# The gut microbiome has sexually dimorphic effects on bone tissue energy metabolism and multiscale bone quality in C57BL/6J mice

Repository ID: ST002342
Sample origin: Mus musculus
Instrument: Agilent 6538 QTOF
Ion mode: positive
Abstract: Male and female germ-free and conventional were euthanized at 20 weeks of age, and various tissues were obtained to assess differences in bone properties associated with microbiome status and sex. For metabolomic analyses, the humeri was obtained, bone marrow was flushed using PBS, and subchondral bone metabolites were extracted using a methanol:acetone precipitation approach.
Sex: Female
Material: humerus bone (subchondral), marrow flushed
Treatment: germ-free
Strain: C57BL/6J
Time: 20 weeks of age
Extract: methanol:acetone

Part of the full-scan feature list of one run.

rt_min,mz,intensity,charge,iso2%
1.03,722.495,4.0e4,-,-
1.03,632.467,3.9e4,-,-
1.05,708.476,4.2e5,1,11
1.05,122.095,3.8e5,-,-
1.05,267.175,3.3e4,-,-
1.07,729.410,1.2e5,1,-
1.07,453.164,6.7e4,-,-
1.07,764.539,3.9e4,-,-
1.10,736.510,7.2e5,1,10
1.10,102.127,3.8e5,1,-
1.10,312.230,2.3e5,-,-
1.10,313.239,3.7e4,-,-
1.10,231.117,2.6e4,-,-
1.12,688.513,2.0e4,-,-
1.12,462.272,1.6e4,-,-
1.12,518.389,1.6e4,-,-
1.14,628.336,8.8e4,1,-
1.14,773.431,5.5e4,1,-
1.16,794.551,5.3e4,1,-
1.16,574.424,2.5e4,-,-
1.16,553.308,1.7e4,-,-
1.19,780.536,6.1e5,1,11
1.19,752.509,2.0e5,1,-
1.19,562.417,4.3e4,-,-
1.26,618.446,4.4e4,1,-
1.26,243.117,2.4e4,-,-
1.26,732.542,1.7e4,-,-
1.28,604.438,1.2e6,1,8
1.28,192.155,4.3e5,1,-
1.28,174.143,2.2e5,-,-
1.28,156.135,3.1e4,-,-
1.30,356.256,9.1e4,1,-
1.30,662.473,8.1e4,1,-
1.30,134.113,5.4e4,-,-
1.30,838.573,3.9e4,1,-
1.30,116.102,3.1e4,-,-
1.30,175.150,2.5e4,-,-
1.30,634.445,1.5e4,-,-
1.30,356.223,1.5e4,-,-
1.30,676.493,1.5e4,-,-
1.30,298.220,1.5e4,-,-
1.32,648.459,1.8e6,1,8
1.32,824.562,3.8e5,1,13
1.32,620.428,2.9e5,1,8
1.32,838.583,3.7e4,1,-
1.32,817.457,2.7e4,-,-
1.32,444.272,2.7e4,-,-
1.32,321.123,2.1e4,-,-
1.32,342.205,1.9e4,-,-
1.35,319.132,3.8e4,-,-
1.35,275.107,2.8e4,-,-
1.35,400.250,2.7e4,-,-
1.35,600.460,2.4e4,-,-
1.35,627.387,2.4e4,-,-
1.35,642.362,2.1e4,-,-
1.37,706.497,7.4e4,1,-
1.37,342.244,1.9e4,-,-
1.39,692.488,1.2e6,1,10
1.39,685.386,7.9e4,1,-
1.39,678.466,2.4e4,-,-
1.39,644.488,1.9e4,-,-
1.39,370.235,1.1e4,-,-
1.41,669.410,6.4e5,1,8
1.41,664.453,3.9e5,1,9
1.41,214.136,2.5e5,1,-
1.41,683.421,3.7e4,-,-
1.41,275.141,2.5e4,-,-
1.41,488.298,1.9e4,-,-
1.44,333.182,5.6e4,-,-
1.44,173.076,3.4e4,-,-
1.44,287.053,2.2e4,-,-
1.44,303.135,1.7e4,-,-
1.46,869.591,4.3e4,-,-
1.46,347.164,1.4e4,-,-
1.48,289.036,5.1e4,-,-
1.48,750.525,4.6e4,1,-
1.48,840.558,4.0e4,1,-
1.48,421.196,1.5e4,-,-
1.48,861.487,1.4e4,-,-
1.48,415.201,9.2e3,-,-
1.51,727.449,5.1e4,1,-
1.51,722.495,2.5e4,-,-
1.51,195.117,1.6e4,-,-
1.51,739.523,1.1e4,-,-
1.53,713.437,7.7e5,1,9
1.53,708.476,3.1e5,1,10
1.53,737.510,2.6e5,-,-
1.53,729.410,7.2e4,1,18
1.53,319.169,2.4e4,-,-
1.53,174.010,2.4e4,-,-
1.53,245.133,1.8e4,-,-
1.53,377.207,9.4e3,-,-
1.55,688.513,1.2e4,-,-
1.55,425.009,8.7e3,-,-
1.57,217.103,6.9e5,1,2
1.57,363.155,2.4e4,-,-
1.57,391.188,1.2e4,-,-
1.57,363.189,9.0e3,-,-
1.57,386.230,8.5e3,-,-
1.60,532.323,8.8e3,-,-
